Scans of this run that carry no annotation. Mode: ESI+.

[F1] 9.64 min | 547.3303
104.1061, 38
183.0809, 33
184.0746, 160
263.0467, 603
264.0494, 85
319.1093, 451
320.1125, 74
375.1727, 919
376.1749, 225
393.1801, 33
431.2354, 375
432.2375, 121
487.2985, 999
488.3047, 351
489.3020, 60
509.2804, 80
510.2771, 33

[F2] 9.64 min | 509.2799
87.0488, 20
99.9878, 21
122.9799, 21
129.0890, 26
156.0775, 28
165.1080, 18
184.0750, 68
205.0929, 19
207.1504, 22
208.0409, 25
234.9035, 19
293.1732, 19
298.2554, 18
311.2957, 77
329.1599, 21
350.6779, 27
368.3566, 81
371.2701, 20
372.2759, 20
433.3248, 21
433.7909, 20
453.2128, 44
454.2053, 24
455.2191, 21
475.3829, 25
506.3009, 19
507.3633, 101
509.2813, 999

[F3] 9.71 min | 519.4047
125.0008, 138
131.0850, 230
147.1182, 133
159.1147, 212
173.0973, 111
175.1091, 140
183.1149, 138
184.0731, 939
198.9926, 125
258.1089, 121
277.2126, 131
287.1980, 115
347.3065, 115
356.2631, 142
369.2837, 113
371.2965, 218
387.2870, 144
405.2969, 295
407.3287, 154
408.3114, 121
465.3704, 226
483.3872, 271
484.3894, 202
485.3917, 138
501.3997, 999
502.4003, 532
503.4067, 140
517.3581, 164

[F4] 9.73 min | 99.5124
78.9977, 130
85.0167, 100
88.0035, 352
89.0016, 108
97.0097, 999
98.0080, 225

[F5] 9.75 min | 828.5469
125.0011, 60
146.9829, 104
184.0735, 999
185.0780, 105
645.4819, 50
828.5436, 214

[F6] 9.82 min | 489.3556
97.1015, 23
106.8709, 16
120.0899, 17
121.1037, 31
125.0241, 18
133.0993, 19
167.0841, 22
171.0802, 17
173.1355, 26
184.0727, 19
185.0799, 26
187.1382, 16
211.0913, 28
263.0467, 175
264.0482, 16
319.1089, 151
320.1136, 16
322.3528, 25
345.2280, 17
375.1749, 175
376.1737, 97
391.3027, 17
393.1873, 26
431.2361, 193
432.2415, 43
473.3788, 31
487.2921, 83
489.3557, 999

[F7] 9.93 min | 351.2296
83.0775, 29
84.9978, 35
105.0722, 32
110.1075, 25
119.0152, 34
120.0881, 40
123.1157, 42
140.0682, 43
140.9889, 35
142.1105, 27
145.0963, 48
155.0032, 28
167.1139, 39
171.1205, 31
184.0772, 311
185.0745, 40
189.0015, 38
189.0811, 27
191.0123, 29
195.0111, 31
230.1462, 35
241.1492, 31
256.7669, 39
264.2690, 141
283.1294, 45
283.2538, 37
329.1598, 38
351.2293, 999

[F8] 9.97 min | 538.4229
95.0884, 92
104.1076, 646
105.1097, 80
125.0005, 71
135.0872, 58
143.0887, 42
165.1309, 46
167.0770, 46
177.1654, 103
184.0739, 205
223.1727, 66
282.2783, 62
303.2251, 44
337.2230, 43
349.2791, 49
364.1794, 39
367.1858, 41
379.2097, 56
403.3556, 48
491.3579, 48
501.3990, 100
505.3429, 88
506.3634, 42
519.4069, 114
521.4177, 59
535.4042, 76
536.4069, 229
538.4273, 999

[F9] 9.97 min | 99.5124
78.9978, 348
84.9940, 182
87.9925, 162
88.0065, 316
88.0250, 142
97.0097, 999

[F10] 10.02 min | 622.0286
125.9901, 28
184.0729, 36
226.9781, 16
227.9247, 23
245.9351, 35
247.9365, 31
254.9253, 17
257.1696, 17
265.9470, 26
269.9317, 28
287.9483, 34
289.9432, 24
290.9247, 17
309.9508, 20
331.9559, 31
351.9586, 18
393.9624, 22
413.9760, 18
415.9754, 28
455.9896, 27
475.9950, 27
507.3624, 21
540.0033, 135
558.0099, 87
578.3594, 19
618.5303, 26
620.3984, 23
622.0292, 999

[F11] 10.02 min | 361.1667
85.0304, 176
140.9834, 185
153.9918, 197
155.0065, 179
164.9926, 296
168.9987, 191
169.0143, 271
170.9926, 204
179.0149, 370
180.9834, 308
182.9949, 191
185.0087, 179
189.0046, 364
191.0046, 207
194.9947, 225
195.0415, 188
211.0036, 222
211.0246, 278
223.0292, 342
229.0352, 416
229.0856, 182
237.0442, 330
243.0351, 219
251.0556, 231
263.0610, 213
264.0608, 182
278.2882, 204
361.1679, 999

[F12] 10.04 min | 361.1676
101.0368, 250
128.9812, 203
130.9989, 330
151.0961, 179
151.1121, 179
154.9581, 184
163.0095, 231
165.1613, 207
168.9825, 259
179.0124, 231
184.0762, 203
185.0131, 349
189.0218, 212
201.0038, 471
202.0044, 203
205.0494, 302
207.0751, 269
209.0790, 179
211.0163, 377
217.0149, 193
249.0365, 434
249.0805, 193
251.0317, 189
263.0563, 236
279.0939, 288
337.2057, 377
359.1924, 302
361.1645, 999

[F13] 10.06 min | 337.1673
143.0011, 94
152.9922, 89
154.9964, 114
156.9899, 79
157.0164, 91
167.0352, 74
169.0132, 65
170.9967, 154
172.9959, 71
174.9871, 175
177.0206, 93
181.0519, 101
182.9944, 71
184.9866, 66
185.0133, 177
187.0012, 100
189.0056, 252
191.0039, 145
199.0000, 88
199.0288, 117
203.0201, 182
213.0409, 68
225.0421, 294
229.0386, 138
239.0566, 118
241.0503, 89
335.1530, 170
337.1669, 999

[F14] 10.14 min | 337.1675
140.9923, 103
153.0215, 136
154.9641, 90
155.9896, 92
164.9979, 64
166.9989, 69
170.9955, 71
171.0298, 127
174.9881, 99
181.0496, 102
184.9871, 70
185.0067, 137
189.0064, 292
191.0002, 84
196.9861, 80
199.0011, 126
200.0165, 67
203.0236, 107
213.0400, 65
225.0465, 214
237.0416, 68
239.0555, 120
249.0440, 69
255.0627, 71
268.0755, 77
281.2443, 67
335.1510, 144
337.1692, 999

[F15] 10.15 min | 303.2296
111.1100, 82
131.0369, 74
135.0790, 68
139.0764, 74
161.9678, 74
185.0804, 88
219.8814, 60
228.1244, 129
243.2330, 101
245.2238, 68
263.1532, 137
303.2276, 999

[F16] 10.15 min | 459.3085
83.0843, 24
91.0555, 24
97.0635, 38
139.0769, 33
167.1774, 31
184.0776, 36
193.0870, 28
203.8864, 24
209.0040, 24
211.0326, 24
217.1613, 23
219.2111, 25
221.1858, 23
235.0096, 24
280.9477, 24
281.0061, 30
287.2665, 25
339.1195, 26
345.1204, 27
357.9116, 31
359.8704, 28
373.1074, 33
379.3450, 32
395.2310, 29
397.1745, 25
423.2607, 30
457.3514, 149
459.3126, 999

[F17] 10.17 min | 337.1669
123.1230, 86
138.9736, 71
139.0047, 71
140.9899, 128
142.9967, 100
150.9843, 73
151.0052, 84
154.9724, 90
157.0215, 80
157.0876, 71
169.0166, 80
170.9944, 124
173.1225, 77
174.9878, 224
185.0118, 149
189.0090, 212
199.0073, 112
200.9643, 73
201.0102, 112
213.0405, 90
254.0816, 80
266.1476, 73
279.0905, 122
295.0604, 116
320.1967, 98
335.1517, 167
335.2235, 92
337.1672, 999

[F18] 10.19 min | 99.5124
78.9982, 216
88.0046, 545
89.0003, 47
97.0094, 999
97.9866, 100
98.0072, 362

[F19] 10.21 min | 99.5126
79.9953, 77
88.0037, 420
89.0022, 245
96.0110, 82
97.0098, 999
97.1333, 86
98.0079, 275

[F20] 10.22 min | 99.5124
79.0009, 74
87.0035, 101
88.0033, 565
89.0009, 308
93.0016, 96
96.0088, 89
97.0094, 999
98.0061, 180

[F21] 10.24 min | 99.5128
78.9988, 76
79.9925, 53
88.0028, 170
97.0093, 999
98.0098, 267

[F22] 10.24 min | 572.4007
81.0318, 724
99.0792, 400
101.0945, 271
115.0771, 282
117.0917, 475
155.0009, 218
157.1044, 489
165.1270, 196
175.1298, 303
184.0754, 307
215.1494, 560
266.1409, 464
273.1920, 275
295.2223, 221
299.2748, 164
313.1994, 189
331.2122, 357
371.2416, 175
387.3228, 168
389.2596, 435
447.2908, 999
448.2968, 250
503.3030, 225
505.3367, 575
506.3517, 210
563.3738, 432
570.3176, 200
570.3848, 175

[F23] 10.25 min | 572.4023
81.0310, 569
87.0421, 235
108.0885, 231
117.0920, 349
144.0493, 184
157.1026, 371
157.1227, 187
175.1334, 723
184.0745, 411
186.1217, 999
207.1078, 187
215.1447, 591
233.1779, 426
273.1904, 169
288.1177, 187
291.2125, 206
331.2003, 162
331.2297, 327
358.1718, 242
389.2396, 224
390.2502, 209
412.3136, 176
447.2927, 466
448.3028, 264
505.3162, 176
505.3443, 290
506.3558, 242
546.3632, 180

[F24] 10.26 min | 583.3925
81.0312, 72
99.0624, 38
118.0873, 32
149.0925, 35
158.9981, 36
161.0085, 33
184.0732, 101
186.1230, 59
197.0757, 36
243.0674, 38
244.1686, 50
257.2166, 36
263.1775, 33
273.1847, 46
277.1789, 38
281.1072, 38
332.2046, 37
337.2299, 33
361.2170, 33
402.7209, 38
421.7614, 36
438.7396, 36
447.2896, 92
505.3528, 46
562.2855, 36
580.3807, 63
581.5295, 77
583.3907, 999

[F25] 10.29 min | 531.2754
81.0698, 43
117.0695, 47
119.0856, 999
120.0878, 104
133.0664, 104
140.0836, 32
151.0778, 43
157.1002, 40
200.0987, 32
251.0440, 86
263.1236, 87
263.2001, 32
283.1884, 40
307.1115, 55
365.2415, 36
397.2072, 33
397.3082, 34
411.1810, 53
493.4165, 40
529.4209, 86
531.2727, 41

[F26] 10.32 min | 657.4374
86.0966, 60
107.0478, 55
139.1186, 62
147.0819, 50
163.1096, 195
163.1489, 53
184.0725, 999
219.1744, 148
251.1233, 65
259.1702, 586
260.1697, 59
267.1205, 354
323.1846, 348
324.1883, 134
415.1735, 124
433.1897, 199
434.1852, 55
471.2291, 70
472.2404, 69
489.2524, 237
490.2445, 89
517.2435, 56
527.3048, 94
528.3019, 182
529.3074, 66
545.3066, 106
598.3918, 52
639.4128, 57

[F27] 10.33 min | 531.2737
117.0713, 124
119.0849, 999
120.0890, 234
126.0965, 104
133.0649, 335
148.9675, 107
155.1096, 133
180.9622, 110
184.0739, 468
211.0607, 173
213.0780, 118
263.1220, 110
276.0994, 113
279.1216, 107
294.2249, 107
339.2469, 113
363.1657, 113
364.2409, 121
394.7566, 237
397.2052, 121
400.7620, 107
411.1811, 124
426.3219, 251
429.2918, 153
442.7287, 133
485.3368, 110
528.3936, 139
529.3650, 202

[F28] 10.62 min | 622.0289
125.9930, 34
135.1156, 32
164.9638, 27
184.0728, 65
210.9173, 29
229.9196, 33
245.9346, 34
250.9189, 26
269.9508, 42
270.9188, 35
290.9265, 39
329.9526, 27
331.9531, 35
351.9557, 27
373.9611, 37
393.9633, 36
451.2422, 33
475.9982, 26
477.9925, 55
540.0075, 143
549.4371, 26
558.0165, 44
563.3537, 44
567.4630, 26
585.4577, 47
618.3926, 26
619.3979, 34
622.0296, 999

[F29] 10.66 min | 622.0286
135.1189, 23
175.1108, 22
184.0720, 34
198.1236, 24
204.9723, 38
232.9226, 36
243.9427, 29
246.9232, 31
247.9277, 39
248.9314, 27
274.9297, 31
289.9419, 52
309.9457, 27
331.9585, 28
349.9620, 26
351.9604, 41
393.9759, 34
410.4991, 26
413.9909, 58
455.9819, 35
475.9884, 42
477.9959, 47
540.0032, 194
558.0076, 44
567.4451, 42
619.3983, 31
620.3964, 26
622.0285, 999

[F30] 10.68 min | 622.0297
186.9595, 26
227.9227, 45
247.9375, 29
254.9276, 27
266.9231, 23
269.9338, 28
287.9473, 29
288.9312, 30
309.9590, 30
316.9529, 25
329.9629, 49
331.9545, 42
339.1852, 43
351.9563, 39
393.9711, 23
455.9960, 35
475.9829, 42
477.9978, 59
479.3406, 24
540.0041, 125
541.0168, 24
558.0159, 42
618.3931, 44
619.3994, 69
620.3585, 38
620.4062, 23
620.4386, 24
622.0284, 999

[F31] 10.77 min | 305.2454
89.0597, 41
93.0710, 52
125.0190, 23
165.0683, 38
169.0279, 17
191.1039, 44
200.1264, 35
229.1081, 44
235.2086, 42
259.8267, 38
260.2005, 37
303.1994, 37
305.2476, 999

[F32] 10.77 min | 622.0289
170.9940, 24
171.0311, 20
184.0718, 21
212.9155, 45
225.9294, 18
227.9269, 45
243.9425, 29
245.9350, 33
246.9227, 21
247.9335, 22
254.9266, 25
269.9355, 35
274.9342, 32
331.9544, 28
339.1797, 39
351.9581, 32
354.2004, 18
357.1911, 21
358.2021, 20
359.2032, 28
393.9731, 26
413.9818, 21
477.9930, 45
540.0063, 103
558.0226, 32
559.0183, 19
619.4103, 20
622.0293, 999

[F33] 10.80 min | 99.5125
75.9253, 80
78.9988, 162
79.9999, 174
84.9426, 82
88.0041, 952
88.9363, 45
89.0027, 89
92.9992, 75
97.0090, 999
97.0415, 129
98.0070, 542

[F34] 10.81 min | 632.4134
81.0706, 47
99.0808, 56
117.0889, 61
172.9917, 46
177.1183, 69
184.0715, 156
186.1263, 55
215.1494, 142
234.1536, 40
235.1615, 40
244.1654, 64
286.1404, 56
302.2082, 47
322.6594, 48
339.2287, 61
348.1400, 74
447.2943, 65
460.2677, 73
493.2758, 52
505.3476, 63
520.2872, 100
522.2885, 46
563.3663, 97
572.3900, 125
573.4076, 68
629.4098, 86
630.4035, 177
632.4127, 999

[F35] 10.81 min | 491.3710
167.0948, 46
178.1037, 58
184.0658, 46
189.1377, 44
193.0483, 46
194.1691, 41
211.0982, 64
211.1292, 118
223.1686, 67
253.0073, 48
268.2298, 45
279.2237, 41
299.0928, 47
303.2232, 57
321.2344, 117
363.2186, 46
383.3201, 50
398.0963, 48
405.3636, 57
415.3572, 57
435.3548, 41
441.3724, 41
453.2204, 45
457.3676, 109
478.3330, 62
489.3025, 96
489.3637, 246
491.3682, 999

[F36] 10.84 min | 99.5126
78.9992, 85
88.0045, 855
89.0015, 269
90.0059, 145
92.9991, 120
97.0098, 999

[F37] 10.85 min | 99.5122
79.0012, 128
79.9883, 80
87.9779, 55
88.0046, 872
89.0045, 133
97.0105, 999
98.0071, 82

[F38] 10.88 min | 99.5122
79.9968, 307
83.9954, 134
88.0044, 999
89.0012, 85
97.0087, 905
97.1316, 108
98.0087, 438

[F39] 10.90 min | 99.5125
78.9981, 176
79.9959, 76
83.9981, 55
88.0035, 442
88.0242, 78
97.0101, 999
98.0044, 203

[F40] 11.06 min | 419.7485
86.0967, 95
104.1040, 93
122.9766, 101
124.9971, 95
140.9849, 80
154.9642, 84
154.9963, 95
163.0165, 362
164.9979, 99
169.0148, 96
170.9992, 87
177.0200, 117
181.0234, 190
184.0726, 999
185.0108, 81
187.0010, 79
191.0064, 80
207.0710, 107
210.9994, 76
213.0205, 118
215.0210, 116
229.0397, 137
235.0288, 95
235.0955, 87
249.0403, 94
358.1706, 228
361.1674, 245
363.1613, 118

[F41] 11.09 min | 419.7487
86.0957, 745
95.0843, 188
124.9999, 153
130.9980, 161
163.0165, 493
169.0085, 164
174.9901, 211
177.0255, 149
181.0245, 136
184.0736, 999
193.0484, 150
203.0213, 341
205.0525, 196
207.0674, 188
211.0261, 368
211.0608, 138
213.0617, 136
217.0326, 136
223.0272, 309
229.0357, 333
249.0446, 138
263.0581, 265
265.0732, 194
266.0752, 232
358.1728, 463
361.1700, 777
362.1746, 240
363.1581, 196

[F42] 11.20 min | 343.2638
81.0705, 242
91.0536, 174
95.0858, 202
109.1022, 162
117.0692, 167
119.0862, 280
121.1019, 183
131.0871, 190
133.0982, 360
135.1148, 188
145.1021, 183
147.1173, 202
159.1172, 226
163.1486, 183
171.1152, 237
173.1285, 167
175.1512, 172
184.0726, 245
185.0986, 169
185.1331, 165
199.1118, 190
201.1604, 200
230.2014, 172
269.2323, 230
283.2095, 230
311.2400, 266
312.2341, 160
343.2629, 999

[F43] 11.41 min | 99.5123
82.0690, 92
84.0901, 76
88.0045, 999
89.0013, 63
97.0109, 884
98.0044, 88

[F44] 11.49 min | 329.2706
82.0660, 48
85.1006, 66
86.0951, 97
124.0885, 35
124.9998, 144
184.0741, 999
185.0769, 52
236.2378, 506
237.2384, 41
264.2696, 100
327.3489, 31

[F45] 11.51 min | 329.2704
82.0643, 37
124.9995, 115
184.0749, 999
185.0786, 55
236.2388, 466
237.2417, 82
264.2693, 91
266.2734, 45
329.2699, 63

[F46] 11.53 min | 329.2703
81.0619, 37
85.0884, 41
85.1006, 77
86.0964, 45
91.0450, 43
92.0824, 53
95.0925, 36
97.0879, 54
105.0688, 36
111.1146, 49
117.0547, 38
125.0006, 145
150.0613, 38
152.0628, 36
175.9867, 40
184.0732, 999
185.0747, 115
185.8591, 38
194.1927, 45
207.1252, 43
212.8770, 50
217.1961, 82
236.2374, 691
256.2644, 146
263.8633, 45
264.2692, 274
270.2433, 50
308.7543, 59

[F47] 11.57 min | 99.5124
76.9315, 66
78.9998, 296
79.8896, 72
79.9963, 99
80.0299, 57
88.0041, 658
89.0027, 182
97.0101, 999

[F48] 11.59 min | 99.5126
88.0058, 113
89.0009, 164
97.0091, 999
98.0078, 327

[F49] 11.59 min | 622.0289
125.9909, 42
151.1086, 30
184.0509, 39
184.0742, 89
225.9280, 38
245.9323, 48
247.9345, 38
248.9152, 26
267.9355, 23
290.9225, 27
333.9469, 32
340.2548, 29
373.9615, 35
393.9713, 80
395.9633, 32
413.9690, 32
455.9915, 52
477.9672, 31
478.3323, 24
539.9912, 110
541.0092, 38
542.0046, 33
561.3413, 26
618.3983, 24
618.4860, 49
619.4854, 140
620.5027, 41
622.0294, 999

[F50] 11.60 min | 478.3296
81.0729, 157
105.0677, 113
124.9993, 411
138.0939, 157
155.9904, 147
156.9231, 196
158.9961, 132
184.0766, 186
215.1243, 78
238.1147, 152
239.2292, 142
247.2072, 142
255.1833, 264
263.9234, 83
268.0051, 118
284.2693, 157
350.2323, 103
391.2003, 132
411.2426, 196
419.2559, 147
460.3668, 54
475.3918, 93
476.3613, 132
478.3250, 999

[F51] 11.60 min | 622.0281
123.1159, 26
125.9902, 36
165.0934, 28
170.9678, 29
188.9765, 53
232.9206, 33
245.9401, 77
265.9448, 46
267.9426, 38
285.9531, 61
287.9457, 31
288.9871, 30
289.9485, 60
290.9250, 56
329.9584, 53
333.9467, 27
391.9742, 45
393.9648, 52
415.9767, 30
453.7321, 30
455.9866, 31
475.9969, 46
477.9904, 79
540.0068, 147
558.0184, 61
618.4769, 71
619.4765, 34
622.0275, 999

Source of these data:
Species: Homo sapiens
MS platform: maXis 4G
Preparation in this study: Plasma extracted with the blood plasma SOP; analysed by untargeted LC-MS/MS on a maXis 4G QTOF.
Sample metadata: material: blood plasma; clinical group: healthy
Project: Nobel twin study blood plasma
Repository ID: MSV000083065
